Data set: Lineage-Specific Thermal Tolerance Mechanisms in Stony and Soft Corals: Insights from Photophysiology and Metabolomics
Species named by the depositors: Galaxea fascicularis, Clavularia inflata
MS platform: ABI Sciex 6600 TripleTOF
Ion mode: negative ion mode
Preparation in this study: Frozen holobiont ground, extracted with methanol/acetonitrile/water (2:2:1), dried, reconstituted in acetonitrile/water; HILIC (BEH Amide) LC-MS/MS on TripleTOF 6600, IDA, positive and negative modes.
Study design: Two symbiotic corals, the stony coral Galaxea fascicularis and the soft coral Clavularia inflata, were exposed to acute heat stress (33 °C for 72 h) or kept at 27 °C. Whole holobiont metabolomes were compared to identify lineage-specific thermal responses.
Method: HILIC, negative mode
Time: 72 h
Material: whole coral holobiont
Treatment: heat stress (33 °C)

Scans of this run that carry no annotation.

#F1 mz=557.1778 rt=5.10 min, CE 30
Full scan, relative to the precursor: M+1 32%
strong (>30%): 61.9867

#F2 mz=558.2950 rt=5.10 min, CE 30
strong (>30%): 558.2964
medium (5-30%): 61.9890 514.2641

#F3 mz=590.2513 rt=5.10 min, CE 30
strong (>30%): 590.2529 590.3071

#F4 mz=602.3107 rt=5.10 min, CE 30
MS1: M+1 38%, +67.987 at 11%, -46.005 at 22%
strong (>30%): 572.2911 602.3169
medium (5-30%): 114.0566

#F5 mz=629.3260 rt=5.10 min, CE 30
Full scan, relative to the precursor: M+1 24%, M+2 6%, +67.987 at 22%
strong (>30%): 629.3325
medium (5-30%): 599.3174
weak (<5%): 585.3278

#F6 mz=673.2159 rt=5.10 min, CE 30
strong (>30%): 613.3749
medium (5-30%): 61.9907 428.2913

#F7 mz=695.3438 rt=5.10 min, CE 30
strong (>30%): 613.3681 635.3067 635.3340 635.3712

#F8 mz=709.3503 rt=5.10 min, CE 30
strong (>30%): 95.9752 265.1483

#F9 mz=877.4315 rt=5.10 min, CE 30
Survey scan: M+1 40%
strong (>30%): 612.3763

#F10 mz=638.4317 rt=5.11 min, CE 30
strong (>30%): 638.4227
medium (5-30%): 638.4488

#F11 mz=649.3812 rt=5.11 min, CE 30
strong (>30%): 613.3746
medium (5-30%): 428.2731 597.2668
weak (<5%): 427.2532

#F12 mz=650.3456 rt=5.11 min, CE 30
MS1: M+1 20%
strong (>30%): 612.3747 614.3805
medium (5-30%): 427.2601 490.0283 650.3478
weak (<5%): 428.2704

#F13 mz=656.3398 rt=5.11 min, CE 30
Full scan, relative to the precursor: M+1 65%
strong (>30%): 656.3466
weak (<5%): 158.0833 638.3355

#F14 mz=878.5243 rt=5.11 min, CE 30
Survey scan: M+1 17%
strong (>30%): 265.1431 613.3828
medium (5-30%): 878.5243

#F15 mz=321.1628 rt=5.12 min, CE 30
strong (>30%): 60.9958 100.0126 229.1185
medium (5-30%): 60.9912

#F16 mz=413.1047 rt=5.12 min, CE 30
strong (>30%): 61.9884

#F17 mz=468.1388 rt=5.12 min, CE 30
strong (>30%): 61.9881

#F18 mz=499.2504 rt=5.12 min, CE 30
strong (>30%): 323.1726 455.2194 499.2578
medium (5-30%): 210.0807 325.1534

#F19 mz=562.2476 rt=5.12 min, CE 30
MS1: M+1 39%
strong (>30%): 61.9892

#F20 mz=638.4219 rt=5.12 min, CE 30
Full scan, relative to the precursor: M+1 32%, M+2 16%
strong (>30%): 638.4235
weak (<5%): 606.2582

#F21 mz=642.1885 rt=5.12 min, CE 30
strong (>30%): 642.1843
weak (<5%): 642.1259 642.3416 642.3660 642.4200

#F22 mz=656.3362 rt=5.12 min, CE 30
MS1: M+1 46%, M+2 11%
strong (>30%): 656.3426
medium (5-30%): 642.1674
weak (<5%): 250.0825 638.3391

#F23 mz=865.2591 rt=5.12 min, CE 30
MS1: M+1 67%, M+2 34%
strong (>30%): 865.2631
weak (<5%): 250.0880 789.2155 789.2330 789.2621 847.2053 847.2645

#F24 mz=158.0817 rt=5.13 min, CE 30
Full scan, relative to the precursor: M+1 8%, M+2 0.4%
strong (>30%): 61.9892 158.0800

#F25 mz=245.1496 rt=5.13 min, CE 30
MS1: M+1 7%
strong (>30%): 80.9182 116.9493 156.9475
medium (5-30%): 166.9859

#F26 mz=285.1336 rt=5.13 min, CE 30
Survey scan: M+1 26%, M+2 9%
strong (>30%): 105.0194 130.0265

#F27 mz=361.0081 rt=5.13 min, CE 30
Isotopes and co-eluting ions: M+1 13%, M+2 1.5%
strong (>30%): 162.9853 180.9396 198.9524
medium (5-30%): 59.0153 61.9884 222.9551

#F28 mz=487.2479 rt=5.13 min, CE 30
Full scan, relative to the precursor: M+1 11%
strong (>30%): 457.2390
medium (5-30%): 215.1205 227.1021 443.2068 457.2142

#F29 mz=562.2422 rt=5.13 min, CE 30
strong (>30%): 61.9886

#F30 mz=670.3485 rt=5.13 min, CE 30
strong (>30%): 626.3420 670.3453
